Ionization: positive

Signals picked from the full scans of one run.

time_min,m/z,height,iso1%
14.11,524.520,1.4e1,-
14.11,492.455,1.3e1,-
14.12,138.975,2.6e1,-
14.12,590.569,1.2e1,-
14.13,137.963,2.0e1,-
14.13,606.586,1.6e1,-
14.14,113.015,3.8e1,-
14.15,526.540,1.3e1,-
14.16,140.994,5.2e1,-
14.16,564.557,1.5e1,-
14.16,256.914,1.5e1,-
14.16,144.986,1.4e1,-
14.18,115.966,3.0e1,-
14.18,165.985,2.2e1,-
14.19,137.967,1.5e1,-
14.20,531.391,2.0e1,-
14.21,478.438,2.0e1,-
14.21,531.401,1.8e1,-
14.21,413.315,1.3e1,-
14.22,241.888,2.4e1,-
14.22,399.307,2.3e1,-
14.22,464.427,1.7e1,-
14.23,101.071,3.5e1,-
14.23,480.457,2.4e1,-
14.23,520.482,1.6e1,-
14.23,101.006,1.5e1,-
14.23,510.498,1.4e1,-
14.24,142.987,2.9e1,-
14.24,245.878,2.5e1,-
14.24,138.977,2.1e1,-
14.24,575.403,1.9e1,-
14.25,576.550,1.6e1,-
14.26,566.562,2.0e1,-
14.26,183.963,1.7e1,-
14.27,223.988,5.1e1,-
14.27,564.548,2.2e1,-
14.27,536.508,2.2e1,-
14.27,590.551,1.7e1,-
14.27,733.453,1.2e1,-
14.27,154.965,2.2e1,-
14.28,243.885,5.6e1,-
14.28,526.424,2.2e1,-
14.28,648.639,1.5e1,53
14.29,506.465,2.1e1,-
14.29,539.530,1.7e1,-
14.30,142.994,3.8e1,-
14.30,532.483,1.4e1,-
14.31,140.996,5.4e1,-
14.31,466.430,2.0e1,-
14.32,186.982,4.3e1,-
14.32,100.010,2.3e1,-
14.32,454.432,1.9e1,-
14.32,450.410,1.4e1,-
14.33,576.542,2.4e1,-
14.33,438.411,1.5e1,-
14.34,112.517,3.9e1,-
14.34,355.278,2.2e1,-
14.35,562.526,1.8e1,-
14.35,100.962,1.4e1,-
14.36,101.507,1.5e1,-
14.37,632.618,1.7e1,-
14.37,146.982,1.3e1,-
14.38,223.985,5.1e1,-
14.38,575.416,1.3e1,-
14.38,487.355,2.8e1,-
14.38,508.484,2.5e1,-
14.38,492.449,2.4e1,-
14.38,524.514,2.1e1,-
14.39,100.013,2.7e1,-
14.39,540.548,2.1e1,-
14.39,622.621,2.0e1,-
14.40,480.449,2.4e1,-
14.40,578.560,2.3e1,-
14.40,562.540,2.0e1,-
14.40,554.569,1.9e1,-
14.40,646.622,1.4e1,-
14.41,243.888,5.3e1,-
14.41,399.307,3.2e1,-
14.41,552.542,2.3e1,-
14.41,158.965,1.6e1,-
14.42,141.987,4.0e1,-
14.42,566.574,2.7e1,-
14.42,165.983,2.5e1,-
14.42,490.448,1.4e1,-
14.42,493.459,1.4e1,-
14.42,650.667,1.2e1,-
14.43,548.518,2.4e1,-
14.43,516.438,1.4e1,-
14.43,138.964,1.8e1,-
14.43,313.899,1.2e1,-
14.44,140.994,5.0e1,-
14.44,532.489,1.8e1,-
14.44,440.421,1.4e1,-
14.46,141.953,2.7e1,-
14.46,478.438,2.1e1,-
14.46,630.593,2.1e1,-
14.46,113.964,2.0e1,-
14.46,600.544,1.3e1,-
14.47,165.988,1.9e1,-
14.47,497.487,1.3e1,-
14.48,538.521,2.5e1,-
14.48,490.439,2.5e1,-
14.48,466.250,2.0e1,-
14.49,141.982,4.6e1,-
14.49,355.277,2.5e1,-
14.49,554.558,2.1e1,-
14.49,466.435,2.1e1,-
14.49,480.453,3.1e1,-
14.49,610.620,2.1e1,-
14.49,508.473,1.9e1,-
14.50,524.522,2.0e1,-
14.50,516.458,1.8e1,-
14.51,492.453,2.5e1,-
14.51,536.506,2.3e1,-
14.51,608.616,1.9e1,-
14.51,183.964,1.6e1,-
14.52,526.525,1.8e1,-
14.52,137.966,1.6e1,-
14.53,112.517,3.7e1,-
14.53,580.588,2.5e1,-
14.53,548.508,2.4e1,-
14.53,144.982,2.4e1,-
14.53,138.978,2.1e1,-
14.53,579.561,1.4e1,-
14.53,484.475,1.2e1,-
14.54,182.965,6.3e1,-
14.54,538.529,2.3e1,-
14.54,512.520,1.4e1,-
14.54,604.588,2.6e1,-
14.54,634.633,2.3e1,-
14.54,498.502,1.8e1,-
14.55,223.991,5.8e1,-
14.55,536.516,2.8e1,-
14.56,480.457,3.2e1,-
14.56,494.470,3.1e1,-
14.56,115.965,2.9e1,-
14.56,165.989,2.1e1,-
14.56,464.424,1.6e1,-
14.56,537.183,1.3e1,-
14.57,145.955,4.2e1,-
14.57,478.449,2.8e1,-
14.57,271.097,1.4e1,-
14.57,678.667,1.4e1,-
14.57,497.480,1.3e1,-
14.58,245.885,2.6e1,-
14.58,518.475,2.1e1,-
14.58,546.500,1.9e1,-
14.58,113.962,1.4e1,-
14.59,443.330,1.6e1,37
14.59,483.472,1.5e1,-
14.60,454.443,2.5e1,-
14.60,618.591,2.1e1,-
14.60,470.466,2.0e1,-
14.60,527.228,1.6e1,-
14.60,674.653,1.2e1,-
14.60,539.186,4.1e1,-
14.60,468.458,2.9e1,-
14.60,662.645,2.2e1,-
14.60,165.984,1.7e1,-
14.60,574.530,1.7e1,-
14.60,519.463,1.4e1,-
14.61,311.261,5.1e1,-
14.61,355.280,2.4e1,-
14.61,284.914,2.3e1,-
14.61,568.574,2.2e1,-
14.61,154.971,1.7e1,-
14.61,638.659,1.5e1,-
14.61,553.555,1.3e1,-
14.62,243.888,6.0e1,-
14.62,141.955,3.6e1,-
14.62,622.622,2.7e1,-
14.62,576.544,2.6e1,-
14.62,241.882,2.4e1,-
14.62,562.531,2.3e1,-
14.62,537.511,1.4e1,-
14.63,506.469,3.7e1,46
14.63,508.480,3.3e1,-
14.63,594.601,2.4e1,-
14.63,572.508,1.7e1,-
14.63,101.506,1.6e1,-
14.63,578.181,1.2e1,-
14.64,608.606,3.0e1,-
14.64,110.018,2.4e1,-
14.64,620.602,2.2e1,-
14.64,101.010,1.5e1,-
14.65,636.636,2.8e1,-
14.65,604.574,2.6e1,-
14.65,526.528,2.2e1,-
14.65,554.565,2.2e1,-
14.65,660.647,1.9e1,-
14.65,558.507,1.5e1,-
14.65,448.253,3.8e1,-
14.65,566.561,3.7e1,-
14.65,546.490,2.9e1,-
14.65,522.498,2.8e1,-
14.65,478.438,2.3e1,-
14.65,588.538,1.6e1,-
14.66,115.965,2.9e1,-
14.66,649.638,1.4e1,-
14.66,476.435,1.4e1,-
